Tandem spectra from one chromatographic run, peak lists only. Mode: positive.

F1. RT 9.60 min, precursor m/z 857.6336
Very strong (>60%): 857.6315 | Weak (<5%): 227.2000 / 228.2002 / 244.1561 / 457.2939 / 661.4344 / 851.1961 / 853.6519 / 855.6672 / 855.7175

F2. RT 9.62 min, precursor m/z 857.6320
Very strong (>60%): 857.6340 | Weak (<5%): 89.0569 / 140.1120 / 284.2640 / 485.3505 / 529.3424 / 597.4091 / 854.7063 / 855.6008 / 855.6602

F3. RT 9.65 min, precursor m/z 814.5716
Very strong (>60%): 814.5723 | Medium (5-25%): 812.0938 / 812.5369 / 812.5833 | Weak (<5%): 217.1975 / 266.2271 / 301.2175 / 777.2581 / 777.5430 / 811.6132

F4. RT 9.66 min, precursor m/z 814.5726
Very strong (>60%): 814.5753 | Medium (5-25%): 812.5911 | Weak (<5%): 99.1189 / 282.2792 / 329.2494 / 764.8591 / 808.7841 / 812.0809 / 812.1218 / 812.7092

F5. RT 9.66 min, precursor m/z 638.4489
Very strong (>60%): 638.4496 | Medium (5-25%): 225.1681 / 442.2236 / 513.8929 / 544.5176 / 561.5159 / 635.4365 / 635.4907 / 635.9468 / 636.4630

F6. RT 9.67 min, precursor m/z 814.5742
Very strong (>60%): 814.5673 | Weak (<5%): 173.1673 / 243.1767 / 261.1900 / 561.4548 / 776.5108 / 810.6352 / 811.6075 / 812.1004 / 812.6060

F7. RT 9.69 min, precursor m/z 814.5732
Very strong (>60%): 814.5724 | Medium (5-25%): 812.0920 | Weak (<5%): 115.1124 / 123.0407 / 175.1309 / 330.2449 / 359.7703 / 442.3311 / 811.6328 / 812.5903

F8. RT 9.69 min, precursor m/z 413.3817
Very strong (>60%): 413.3782 | Medium (5-25%): 97.0645 / 109.0678 / 165.0583 / 177.1265 / 281.1336 / 317.2756 / 381.1826 / 411.2650 / 411.2994

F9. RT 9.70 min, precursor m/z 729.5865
Very strong (>60%): 727.5680 / 729.5808 | Medium (5-25%): 137.1033 / 179.1112 / 215.1465 / 229.1409 / 440.2829 / 612.4136 / 699.4800 / 726.5353

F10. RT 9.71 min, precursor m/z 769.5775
Very strong (>60%): 769.5785 | Medium (5-25%): 766.5862 | Weak (<5%): 81.0688 / 95.0500 / 163.0596 / 233.1761 / 281.8513 / 335.2045 / 397.2934 / 743.4940

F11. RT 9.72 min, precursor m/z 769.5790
Very strong (>60%): 769.5801 | Weak (<5%): 257.8300 / 283.2651 / 350.7250 / 351.2594 / 457.2807 / 704.7446 / 765.8483 / 765.8986 / 767.5855

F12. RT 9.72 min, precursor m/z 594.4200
Very strong (>60%): 594.4216 | Medium (5-25%): 111.0843 / 283.2756 / 291.1650 / 292.2538 / 411.3839 / 411.9806 / 590.5955 / 591.5323 / 592.4119

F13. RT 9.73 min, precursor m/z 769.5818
Very strong (>60%): 769.5798 | Weak (<5%): 165.1048 / 254.9942 / 311.3080 / 479.3206 / 765.5153 / 765.8456 / 766.1874 / 767.5883 / 767.6402

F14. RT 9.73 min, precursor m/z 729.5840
Very strong (>60%): 729.5786 | Medium (5-25%): 339.8905 / 402.2501 / 685.4366 / 726.5544 / 726.6052 / 726.6525 / 727.5391 / 727.5612 / 727.6128

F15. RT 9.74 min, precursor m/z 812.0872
Very strong (>60%): 809.6282 / 812.0944 | Strong (25-60%): 173.1532 / 272.1978 / 283.2601 / 441.3226 / 654.6369 / 808.5327 / 809.2134 | Medium (5-25%): 237.1628

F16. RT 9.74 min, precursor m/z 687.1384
Very strong (>60%): 687.1321 | Strong (25-60%): 683.5400 / 684.5469 / 685.4317 / 685.5680 | Medium (5-25%): 99.0815 / 175.1329 / 221.1175 / 683.6239 / 684.4833

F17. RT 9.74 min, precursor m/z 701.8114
Very strong (>60%): 701.8127 | Medium (5-25%): 75.0492 / 117.0951 / 215.0165 / 265.1453 / 393.1934 / 508.8860 / 698.5628 / 699.3561 / 699.4937

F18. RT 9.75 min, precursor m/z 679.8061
Very strong (>60%): 117.0904 / 351.2267 / 409.1842 / 435.1198 / 525.3608 / 676.4686 / 676.6143 / 677.1271 / 677.4744 / 677.5190

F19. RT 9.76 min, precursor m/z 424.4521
Very strong (>60%): 424.4534 | Medium (5-25%): 139.0770 / 200.2004 / 385.1967 | Weak (<5%): 161.1324 / 195.0999 / 228.2386 / 256.2626 / 283.0178 / 293.1353

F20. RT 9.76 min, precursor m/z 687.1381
Very strong (>60%): 683.5596 / 684.5426 / 687.1395 | Strong (25-60%): 685.5618 | Medium (5-25%): 117.0864 / 195.8068 / 278.9326 / 415.2721 / 684.6082 / 685.4291

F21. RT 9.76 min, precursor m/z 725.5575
Very strong (>60%): 725.5517 | Medium (5-25%): 723.5784 / 724.0140 | Weak (<5%): 124.9341 / 226.1661 / 234.1778 / 244.1571 / 383.1520 / 399.1503 / 685.4266

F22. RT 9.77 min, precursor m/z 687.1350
Very strong (>60%): 683.5394 / 684.5446 / 685.5542 / 687.1376 | Strong (25-60%): 685.4393 | Medium (5-25%): 79.0667 / 118.1038 / 197.1124 / 282.2829 / 351.2200

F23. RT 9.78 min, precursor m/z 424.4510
Very strong (>60%): 424.4483 | Medium (5-25%): 80.9438 / 98.9854 / 114.0562 / 169.0935 / 186.1271 / 208.0103 / 212.9872 / 369.2832 / 422.2262

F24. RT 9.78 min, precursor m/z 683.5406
Very strong (>60%): 680.5141 / 681.0174 | Strong (25-60%): 681.5187 / 683.5404 | Medium (5-25%): 247.8207 / 447.2941 / 467.3409 / 525.3398 / 680.4160 / 681.5743

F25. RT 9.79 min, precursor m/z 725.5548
Very strong (>60%): 725.5529 | Medium (5-25%): 723.5819 | Weak (<5%): 175.1391 / 267.1750 / 309.1918 / 722.4810 / 722.6128 / 723.2212 / 723.3256 / 723.6780

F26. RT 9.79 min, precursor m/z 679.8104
Very strong (>60%): 233.1671 / 291.2204 / 379.2447 / 409.2993 / 677.4385 / 678.0338 | Strong (25-60%): 108.0857 / 311.3286 / 410.2659 / 574.3901

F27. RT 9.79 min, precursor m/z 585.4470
Very strong (>60%): 583.4952 / 585.4497 | Medium (5-25%): 253.1572 / 284.8148 / 310.3122 / 331.2609 / 558.0231 / 583.2722 / 583.3129 / 583.3523

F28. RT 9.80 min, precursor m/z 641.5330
Very strong (>60%): 641.5323 | Medium (5-25%): 639.5200 | Weak (<5%): 133.1050 / 249.1588 / 619.0015 / 638.4108 / 638.4513 / 638.6879 / 638.9576 / 639.1396

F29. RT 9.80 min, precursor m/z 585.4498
Very strong (>60%): 585.4488 | Medium (5-25%): 583.4058 / 583.4868 | Weak (<5%): 152.0791 / 233.0053 / 250.8685 / 278.2834 / 285.9454 / 529.3903 / 558.0121

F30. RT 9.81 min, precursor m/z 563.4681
Very strong (>60%): 237.1120 / 563.4659 | Strong (25-60%): 209.1197 / 281.2960 / 293.1771 / 507.4000 | Medium (5-25%): 210.1217 / 282.2827 / 294.1790 / 561.4133

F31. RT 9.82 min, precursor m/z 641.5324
Very strong (>60%): 641.5344 | Medium (5-25%): 639.5159 | Weak (<5%): 295.1527 / 585.4569 / 637.0119 / 637.9210 / 638.4344 / 638.9525 / 639.2944 / 639.4540

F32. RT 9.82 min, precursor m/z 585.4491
Very strong (>60%): 585.4487 | Strong (25-60%): 583.4904 | Medium (5-25%): 558.0123 | Weak (<5%): 77.0420 / 251.0939 / 486.2202 / 529.3741 / 559.0139 / 582.6896 / 583.3765

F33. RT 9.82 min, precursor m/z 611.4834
Very strong (>60%): 282.2771 | Strong (25-60%): 608.5746 / 609.5756 | Medium (5-25%): 283.2912 / 352.3323 / 353.3349 / 580.5819 / 581.5811 / 590.5648 / 611.4814

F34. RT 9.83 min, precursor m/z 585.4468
Very strong (>60%): 585.4482 | Medium (5-25%): 217.1035 / 258.9032 / 335.8029 / 348.2481 / 529.3812 / 558.0214 / 558.8218 / 563.5554 / 583.4939

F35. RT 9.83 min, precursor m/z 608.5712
Very strong (>60%): 282.2783 | Strong (25-60%): 352.3344 / 608.5760 | Medium (5-25%): 283.2801 / 325.3253 / 580.5723 / 581.5834 / 590.5534 / 606.4100 / 606.6011

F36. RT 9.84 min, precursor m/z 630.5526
Very strong (>60%): 630.5605 | Medium (5-25%): 166.0869 / 175.1309 / 309.3126 / 333.1896 / 627.5441 / 628.5015 | Weak (<5%): 199.1145 / 201.0721 / 405.3130

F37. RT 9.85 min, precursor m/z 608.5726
Very strong (>60%): 282.2794 | Strong (25-60%): 283.2805 / 352.3326 / 608.5720 | Medium (5-25%): 115.9658 / 437.2863 / 580.5847 / 581.5859 / 590.5573 / 605.4227

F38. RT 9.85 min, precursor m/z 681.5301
Very strong (>60%): 681.5246 | Medium (5-25%): 157.1220 / 228.8178 / 264.1909 / 267.1750 / 409.2707 / 496.8347 / 679.4635 / 679.5483 | Weak (<5%): 678.4575

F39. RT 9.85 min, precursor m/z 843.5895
Very strong (>60%): 843.5936 | Medium (5-25%): 143.0104 / 186.1126 / 199.0819 / 205.0859 / 214.1709 / 272.7175 / 293.2324 / 369.1912 / 425.9147

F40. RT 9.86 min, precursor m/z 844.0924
Very strong (>60%): 844.0933 | Medium (5-25%): 841.1051 | Weak (<5%): 117.0939 / 146.1113 / 293.1927 / 360.9742 / 559.3661 / 718.4771 / 722.2281 / 841.6039

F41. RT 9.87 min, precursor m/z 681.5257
Very strong (>60%): 681.5204 | Medium (5-25%): 117.0934 / 284.8220 / 313.1977 / 379.2318 / 409.2716 / 447.2874 / 467.3062 / 545.3651 / 679.4639

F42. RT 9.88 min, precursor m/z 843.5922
Very strong (>60%): 843.5917 | Medium (5-25%): 840.6516 / 841.6158 | Weak (<5%): 184.8848 / 283.2633 / 752.7796 / 822.8882 / 840.3388 / 840.5560 / 841.1187

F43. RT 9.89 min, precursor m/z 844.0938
Very strong (>60%): 844.0903 | Medium (5-25%): 763.0270 / 841.6085 / 842.1271 | Weak (<5%): 275.0249 / 405.2169 / 617.3253 / 776.2012 / 839.9266 / 841.1053

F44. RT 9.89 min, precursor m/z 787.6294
Very strong (>60%): 787.6304 | Medium (5-25%): 282.8533 / 397.3362 / 783.6118 / 784.1898 / 784.5239 / 784.6047 / 784.8708 / 785.0325 / 785.6184

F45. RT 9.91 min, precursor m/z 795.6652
Very strong (>60%): 795.6680 | Medium (5-25%): 284.1813 / 309.1323 / 397.2966 / 645.9520 / 717.5641 / 736.1743 / 791.5747 / 792.0346 / 793.6174

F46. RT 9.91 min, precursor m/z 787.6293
Very strong (>60%): 787.6252 | Strong (25-60%): 784.5428 / 785.0404 / 785.6075 | Medium (5-25%): 173.0755 / 784.4559 / 784.8570 / 785.1989 / 785.5386 / 786.0596

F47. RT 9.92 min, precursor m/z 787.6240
Very strong (>60%): 787.6276 | Strong (25-60%): 784.5378 | Medium (5-25%): 735.4935 / 784.1945 / 784.8688 / 785.0356 / 785.5159 / 785.6188 | Weak (<5%): 785.2349 / 786.0619

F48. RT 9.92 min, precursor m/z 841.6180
Very strong (>60%): 841.6112 | Strong (25-60%): 115.1104 / 838.6364 | Medium (5-25%): 185.1370 / 255.0000 / 301.1952 / 331.2086 / 836.5297 / 837.6478 / 838.1324

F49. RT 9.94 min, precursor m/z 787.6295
Very strong (>60%): 787.6282 | Strong (25-60%): 784.5355 / 785.0472 | Medium (5-25%): 140.0846 / 177.1214 / 783.4725 / 784.2048 / 784.8596 / 785.5467 / 785.6222

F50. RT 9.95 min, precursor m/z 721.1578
Very strong (>60%): 721.1545 | Medium (5-25%): 235.1769 / 250.1073 / 257.9096 / 261.1365 / 340.2635 / 351.2307 / 717.7361 / 718.5227 / 718.9920

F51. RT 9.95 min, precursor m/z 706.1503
Very strong (>60%): 706.1536 | Strong (25-60%): 247.1603 / 274.1898 / 503.3110 / 574.4473 / 683.7104 / 702.5638 / 703.5208 | Medium (5-25%): 440.0655 / 702.7253

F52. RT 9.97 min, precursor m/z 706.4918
Very strong (>60%): 706.4865 | Medium (5-25%): 211.0847 / 233.1752 / 390.3175 / 473.4163 / 703.5027 / 703.5408 / 704.5034 / 704.6881 / 704.8447

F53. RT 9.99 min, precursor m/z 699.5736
Very strong (>60%): 699.5710 | Strong (25-60%): 697.5566 | Medium (5-25%): 503.3177 / 670.4448 / 696.4589 / 697.4849 | Weak (<5%): 247.1490 / 409.2632 / 696.1913 / 696.4910

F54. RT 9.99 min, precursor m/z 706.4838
Very strong (>60%): 706.4831 | Medium (5-25%): 203.0529 / 215.1490 / 288.8199 / 379.2430 / 390.3186 / 679.4526 / 703.4973 / 703.9522 / 704.5333

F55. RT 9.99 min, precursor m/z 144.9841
Very strong (>60%): 121.9651 / 131.9605 | Strong (25-60%): 144.9811 | Medium (5-25%): 123.9717 | Weak (<5%): 90.9304 / 103.9569 / 126.9672 / 127.9776 / 132.9569 / 133.9616

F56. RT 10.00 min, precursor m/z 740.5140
Very strong (>60%): 740.5186 | Medium (5-25%): 109.1079 / 123.0471 / 137.1024 / 142.9355 / 351.7142 / 573.0112 / 602.4600 / 658.0509 / 737.5247

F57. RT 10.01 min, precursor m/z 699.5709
Very strong (>60%): 699.5716 | Strong (25-60%): 697.5567 | Medium (5-25%): 696.4917 | Weak (<5%): 155.1797 / 217.1717 / 331.2149 / 467.3331 / 697.0416 / 697.6819 / 697.9655

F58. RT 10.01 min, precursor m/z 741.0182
Very strong (>60%): 741.0224 | Strong (25-60%): 108.0895 / 117.0908 / 166.1246 / 274.9279 / 659.4122 / 701.4646 / 705.3391 / 737.5736 / 738.5214

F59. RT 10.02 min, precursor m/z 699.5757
Very strong (>60%): 699.5737 | Medium (5-25%): 696.4852 / 697.5581 | Weak (<5%): 215.1724 / 247.8350 / 467.3028 / 525.8964 / 696.6790 / 696.9880 / 697.4917

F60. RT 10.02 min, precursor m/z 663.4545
Very strong (>60%): 551.3243 / 663.4583 | Strong (25-60%): 383.1400 / 439.2062 / 495.2666 / 607.3942 / 661.4523 | Medium (5-25%): 327.0778 / 496.2802 / 661.5007

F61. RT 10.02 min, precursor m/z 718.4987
Very strong (>60%): 718.5052 | Strong (25-60%): 495.2662 / 551.3307 / 716.5343 | Medium (5-25%): 235.1726 / 327.0822 / 359.2495 / 439.2051 / 663.4575 / 715.8120

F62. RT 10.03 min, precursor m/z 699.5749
Very strong (>60%): 699.5742 | Medium (5-25%): 697.5553 | Weak (<5%): 305.8741 / 351.2264 / 497.3374 / 696.4899 / 696.5414 / 696.9885 / 697.4924 / 698.0002

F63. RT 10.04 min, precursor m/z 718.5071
Very strong (>60%): 718.5028 | Strong (25-60%): 439.2047 | Medium (5-25%): 247.8370 / 383.1449 / 495.2660 / 551.3333 / 552.3198 / 663.4686 / 715.5333 / 715.6208

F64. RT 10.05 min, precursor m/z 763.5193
Very strong (>60%): 101.0708 | Medium (5-25%): 102.0747 / 175.1345 / 267.1648 / 321.1687 / 619.3722 / 706.4875 / 735.5106 / 735.7089 / 740.8372

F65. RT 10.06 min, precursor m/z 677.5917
Very strong (>60%): 311.3306 / 495.2690 / 663.4520 / 674.4725 | Strong (25-60%): 369.3729 / 551.3309 / 607.3842 / 664.4542 / 677.5903 | Medium (5-25%): 383.1375

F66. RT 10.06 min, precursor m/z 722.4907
Very strong (>60%): 685.4347 | Strong (25-60%): 686.4387 | Medium (5-25%): 327.0799 / 383.1383 / 439.2012 / 495.2654 / 551.3299 / 607.3906 / 663.4552 / 664.4543

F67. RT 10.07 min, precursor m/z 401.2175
Very strong (>60%): 399.3078 | Strong (25-60%): 352.6855 | Medium (5-25%): 115.9605 / 192.1463 / 329.0037 / 344.6640 / 353.1823 / 353.6779 / 354.1735 / 360.2002

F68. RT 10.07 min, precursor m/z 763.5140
Very strong (>60%): 101.0715 | Medium (5-25%): 253.1656 / 311.2107 / 322.2067 / 345.2087 / 363.9120 / 664.2931 / 707.8217 / 745.0394 / 759.9235

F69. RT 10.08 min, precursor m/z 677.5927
Very strong (>60%): 311.3323 / 369.3741 / 663.4531 / 674.4749 | Strong (25-60%): 117.0902 / 253.2903 / 439.2168 / 495.2703 / 551.3299 / 674.9771

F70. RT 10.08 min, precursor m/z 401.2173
Very strong (>60%): 399.3106 | Strong (25-60%): 352.6765 | Medium (5-25%): 115.9731 / 229.9256 / 280.0597 / 326.1466 / 353.1775 / 353.6810 / 361.1893 / 390.2131

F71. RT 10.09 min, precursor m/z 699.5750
Very strong (>60%): 699.5747 | Weak (<5%): 696.4933

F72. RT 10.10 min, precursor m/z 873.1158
Very strong (>60%): 873.1133 | Medium (5-25%): 217.0997 / 685.3494 / 709.5372 / 824.3784 / 869.6454 / 869.8517 / 870.0965 / 870.6415 / 871.1670

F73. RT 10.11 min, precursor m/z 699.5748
Very strong (>60%): 699.5746

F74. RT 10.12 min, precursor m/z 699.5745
Very strong (>60%): 699.5746

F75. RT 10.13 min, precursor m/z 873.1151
Very strong (>60%): 873.1150 | Medium (5-25%): 115.1073 / 217.1034 / 272.1965 / 787.0503 / 870.6335 / 870.9264 / 871.1381 | Weak (<5%): 838.0133 / 869.6172

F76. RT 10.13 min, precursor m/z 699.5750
Very strong (>60%): 699.5745

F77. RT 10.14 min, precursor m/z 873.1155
Very strong (>60%): 873.1093 | Medium (5-25%): 699.5824 / 869.9262 / 870.1206 / 870.6556 / 871.1241 | Weak (<5%): 81.0312 / 217.1087 / 869.6035 / 871.2438

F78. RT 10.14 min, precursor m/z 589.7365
Very strong (>60%): 589.7330 | Medium (5-25%): 137.1306 / 214.1572 / 247.2028 / 418.3549 / 479.3441 / 587.3001 / 587.3524 / 587.5421 / 587.6559

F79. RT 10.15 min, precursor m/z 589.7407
Very strong (>60%): 589.7402 | Strong (25-60%): 587.5485 | Medium (5-25%): 120.9938 / 214.1559 / 281.2920 / 282.2798 / 371.2463 / 375.1433 / 587.3355 / 587.4073

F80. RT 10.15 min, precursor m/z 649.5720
Very strong (>60%): 649.5795 | Strong (25-60%): 646.9645 | Medium (5-25%): 141.0548 / 156.9839 / 179.1046 / 181.0879 / 190.1743 / 197.0809 / 398.3040 / 645.9577

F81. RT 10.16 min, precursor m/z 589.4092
Very strong (>60%): 589.4035 | Medium (5-25%): 243.1750 / 281.2960 / 310.3158 / 455.9888 / 518.3541 / 586.0570 / 586.4489 / 587.4205 / 587.5471

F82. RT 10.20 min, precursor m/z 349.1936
Very strong (>60%): 197.9828 / 240.0300 / 291.1478 / 347.1732 / 347.2568 | Strong (25-60%): 131.0056 / 135.9653 / 289.1187 / 301.0740 / 347.1430

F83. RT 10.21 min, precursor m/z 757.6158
Very strong (>60%): 755.6027 / 757.6174 | Medium (5-25%): 101.0729 / 633.7480 / 727.3488 / 754.5177 / 754.8488 / 755.1795 / 755.5244 / 755.8517

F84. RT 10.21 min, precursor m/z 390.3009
Very strong (>60%): 147.0126 / 156.0653 / 225.1135 | Strong (25-60%): 191.0581 / 197.0739 / 276.1219 / 324.0117 / 335.1845 / 350.0394 / 371.2659

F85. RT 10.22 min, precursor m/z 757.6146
Very strong (>60%): 757.6159 | Strong (25-60%): 755.5970 | Medium (5-25%): 754.8619 / 755.1859 / 755.5217 / 755.8406 | Weak (<5%): 483.1120 / 719.6594 / 732.7075 / 754.5143

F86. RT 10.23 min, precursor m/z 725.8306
Very strong (>60%): 685.4401 / 725.8312 | Strong (25-60%): 686.4374 | Medium (5-25%): 151.0669 / 180.1924 / 197.0090 / 355.2604 / 439.2125 / 513.1241 / 722.5604

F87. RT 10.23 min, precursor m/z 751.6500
Very strong (>60%): 751.6415 | Medium (5-25%): 85.1056 / 169.0452 / 199.1336 / 494.9920 / 495.3983 / 564.7111 / 747.5261 / 748.5984 / 749.4816

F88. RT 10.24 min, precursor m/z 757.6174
Very strong (>60%): 757.6157 | Strong (25-60%): 755.5995 | Medium (5-25%): 755.1822 / 755.5200 | Weak (<5%): 490.7678 / 518.8373 / 700.4676 / 753.6484 / 754.8466 / 755.8495

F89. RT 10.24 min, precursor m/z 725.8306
Very strong (>60%): 685.4366 / 725.8318 | Strong (25-60%): 686.4401 | Medium (5-25%): 217.1075 / 245.1616 / 247.8306 / 380.2371 / 420.8867 / 721.7224 / 724.0201

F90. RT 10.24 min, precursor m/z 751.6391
Very strong (>60%): 751.6377 | Medium (5-25%): 187.0049 / 243.1354 / 341.0919 / 431.7836 / 659.4554 / 663.6068 / 725.4954 / 735.3331 / 748.5067

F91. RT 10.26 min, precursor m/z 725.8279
Very strong (>60%): 685.4324 / 725.8277 | Strong (25-60%): 686.4397 | Medium (5-25%): 135.0045 / 157.1257 / 251.0897 / 372.2408 / 381.1835 / 723.4893 / 723.8840

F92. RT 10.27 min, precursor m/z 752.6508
Very strong (>60%): 752.6437 | Medium (5-25%): 228.8247 / 311.3393 / 413.1849 / 482.3591 / 517.3029 / 613.4358 / 735.6433 / 749.5538 / 749.6035

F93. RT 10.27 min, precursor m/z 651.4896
Very strong (>60%): 651.4877 | Strong (25-60%): 397.2956 | Medium (5-25%): 147.9997 / 151.0429 / 195.1026 / 310.9744 / 353.2181 / 644.3719 / 649.4282 / 649.5505

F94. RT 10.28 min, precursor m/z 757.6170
Very strong (>60%): 757.6163 | Weak (<5%): 593.3026 / 753.5938 / 753.6676 / 754.6052 / 755.6010

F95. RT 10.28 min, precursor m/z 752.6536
Very strong (>60%): 752.6489 | Medium (5-25%): 101.0962 / 311.3293 / 331.2189 / 340.2246 / 725.5108 / 726.1487 / 727.1575 / 742.0443 / 749.5623

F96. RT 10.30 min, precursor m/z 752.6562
Very strong (>60%): 752.6498 | Medium (5-25%): 99.1165 / 117.0951 / 155.1801 / 162.9096 / 267.1822 / 284.2693 / 626.9310 / 712.0257 / 750.5352

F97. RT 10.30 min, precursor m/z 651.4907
Very strong (>60%): 651.4930 | Medium (5-25%): 175.0435 / 364.1853 / 406.9960 / 477.2470 / 485.0868 / 649.2953 / 649.3951 / 649.4829 / 649.9560

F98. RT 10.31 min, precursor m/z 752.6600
Very strong (>60%): 752.6492 | Medium (5-25%): 85.1014 / 117.0927 / 311.3292 / 343.6698 / 369.3694 / 448.2972 / 749.7765 / 750.4970 / 750.5687

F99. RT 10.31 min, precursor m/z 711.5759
Very strong (>60%): 711.5711 | Strong (25-60%): 709.5366 / 710.0377 | Medium (5-25%): 137.1057 / 211.1003 / 215.1452 / 281.1014 / 291.2219 / 309.0879 / 647.2945

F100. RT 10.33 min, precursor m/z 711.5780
Very strong (>60%): 709.5375 / 710.0394 | Strong (25-60%): 711.5764 | Medium (5-25%): 166.0995 / 180.1396 / 217.0983 / 426.2791 / 508.2607 / 583.3781 / 709.4842
